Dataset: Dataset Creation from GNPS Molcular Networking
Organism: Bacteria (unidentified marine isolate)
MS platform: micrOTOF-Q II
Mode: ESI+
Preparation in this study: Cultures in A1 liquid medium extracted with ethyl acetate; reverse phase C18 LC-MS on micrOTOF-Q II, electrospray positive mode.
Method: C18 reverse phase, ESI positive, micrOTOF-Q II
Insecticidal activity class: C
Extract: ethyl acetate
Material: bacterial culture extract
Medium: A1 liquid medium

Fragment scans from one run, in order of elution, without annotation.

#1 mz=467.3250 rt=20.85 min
strong (>30%): 294.1824
medium (5-30%): 465.2819 295.1898 449.3390 397.3033 105.0670 117.0635 156.1250 395.2875 261.1895 429.2843 100.0658 277.2413 437.2212 247.0778 167.0445 301.1284 419.2712 331.2385 430.3109 95.0802 109.0969 110.0688 303.1990 342.2043 95.0120 293.2048 390.2961 267.1433 129.0696 277.7605 301.2419 382.2650 405.0972 433.3290 281.0407

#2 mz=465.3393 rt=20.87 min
strong (>30%): 294.1910 369.2807 429.2775 463.2970 445.2680 356.2754 99.0748 397.3334 314.1264 95.0702 415.2359 283.0627 395.2812 427.2721
medium (5-30%): 330.0914 369.3630 217.0919 342.1788 159.0035 304.1422 347.2003 338.1206 169.0853 373.1641 394.1858 108.0766 278.0775 446.1737 271.0948 408.2974 325.1463 440.3149 301.2294 424.2622 448.2835 305.0955

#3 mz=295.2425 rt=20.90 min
strong (>30%): 283.0538 277.2204
medium (5-30%): 278.2352 119.0879 102.1021 109.0680 97.0541 279.2224 133.1003 275.1660 268.1581 125.0345 269.2344 128.0645 104.0417 106.0684 261.0948 264.1184 116.0477 117.0653 265.0439 259.1999 277.0668 103.0910 130.1376 264.8459 267.2011 120.0004 272.8694
weak (<5%): 283.2860 255.1254

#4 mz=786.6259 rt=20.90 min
strong (>30%): 438.3526 367.2961 385.3030 439.3543
medium (5-30%): 369.2828 368.3143 446.1656 602.2143 538.4766 382.1234 485.2474 442.2997 243.0396 285.0936 388.3112 443.2991 386.3313 331.3204 352.2479 370.3581 772.5994 125.0105 595.0333 771.5671 365.0999 303.0728 411.1895 273.0851 364.1754 395.3112 436.0698 438.0883 405.3138 380.2900 542.1750 634.1932

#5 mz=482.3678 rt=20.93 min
strong (>30%): 465.3433 157.1222 101.0967
medium (5-30%): 115.0748 99.0810 423.1593 291.2143 117.0913 271.1253 480.2833 293.1780 172.0664 109.0935 467.3354 442.2857 407.2772 387.2487 367.2780 372.2766 391.0701 446.2651 134.0819 390.0800 469.2463 256.0909 277.1998 313.9873 320.0333 331.2346 385.4037 100.0846 374.1207 401.2641 111.0387 128.1445 124.1169

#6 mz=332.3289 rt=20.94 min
strong (>30%): 332.3307
medium (5-30%): 91.0497
weak (<5%): 317.1826 289.1888 315.1725 120.0489 107.0761 290.1934 92.0531 160.0637 318.1947

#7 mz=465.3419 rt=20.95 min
strong (>30%): 395.3343 463.3013 107.0777 419.3110 445.2657 105.0640 294.1599 109.1039 417.7786 269.1611 377.2346 436.4028 115.0549 319.1752 264.1550 324.2177 380.1663 333.2543 391.3228 116.0582 410.2328 337.2176 349.2533 369.2709 450.1558 122.0580 305.2079 318.1565 259.0945 376.3009 309.1046 384.2484 106.0480 311.2306 390.1386 108.0441

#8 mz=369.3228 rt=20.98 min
strong (>30%): 308.1405
medium (5-30%): 309.1454 351.3081 105.0668 297.2520 283.2789 367.2240 123.1082 352.3072 281.2068 181.0750 322.1498 304.2202 346.0186 93.0633 352.1582
weak (<5%): 245.7408 336.1341 255.1764 91.0456 309.2868 319.2248 109.0944 120.0618 140.1174 275.2433 351.1177 156.0782 320.0926 268.2809 296.1465 106.0980 256.0840 329.2545 279.1876 313.2618

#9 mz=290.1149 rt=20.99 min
strong (>30%): 276.0970 155.0622 249.1070 127.0522 248.1125 277.1072
medium (5-30%): 159.0648 255.1017 254.0969 128.0552 258.0672 230.1056 286.0552 119.0397 146.0581 103.0493 153.0753 201.0392 120.9572 231.0862 256.1324 93.0580 145.1007 271.1242 272.1945 288.0678 144.0510 278.3390 109.1045 131.0699 205.0849 233.8104 247.0173 279.8209

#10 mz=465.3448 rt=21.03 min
strong (>30%): 294.1849 295.1739 324.2076
medium (5-30%): 106.0779 300.2244 449.2699 341.2635 429.2918 428.2760 463.3085 156.1342 450.3178 133.0654 463.2254 357.3010 383.2141 152.0736 264.1270 311.2042 334.2542 109.0995 121.0363 161.0999 332.1741 330.2032 115.0806 130.0467 369.2766 379.2218 338.2590 349.1188 318.1219 383.4058 430.4061 446.2763 96.0436

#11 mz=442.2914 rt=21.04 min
strong (>30%): 369.3124 396.2790 351.3084 387.3175 370.3149
medium (5-30%): 397.2919 121.1004 426.3034 440.2697 388.3156 352.3089 288.2467 406.2298 108.0837 96.0405 109.0854 105.0653 95.0835 328.2235 382.1180 113.0976 338.1525 324.0851 268.0800 136.1133 317.1909 98.0564 225.1043 379.2352 296.2564 137.1366 270.0788 299.1751 358.2939 367.2488 273.2408

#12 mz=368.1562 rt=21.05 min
strong (>30%): 308.1374
medium (5-30%): 309.1414 351.2899 255.0723 366.3170 331.2151 105.0716 318.2330 299.1914 315.2618 109.1047 123.0764 350.1277 294.1719 210.0784 313.2061 362.2567 303.2234 352.0121 107.0820 108.0558 307.1324 326.1038 165.0904 121.0689 353.2675 209.0712 310.3083 135.1188 144.0822 157.1006 263.1109 309.2654 154.0666 306.0652 255.1892
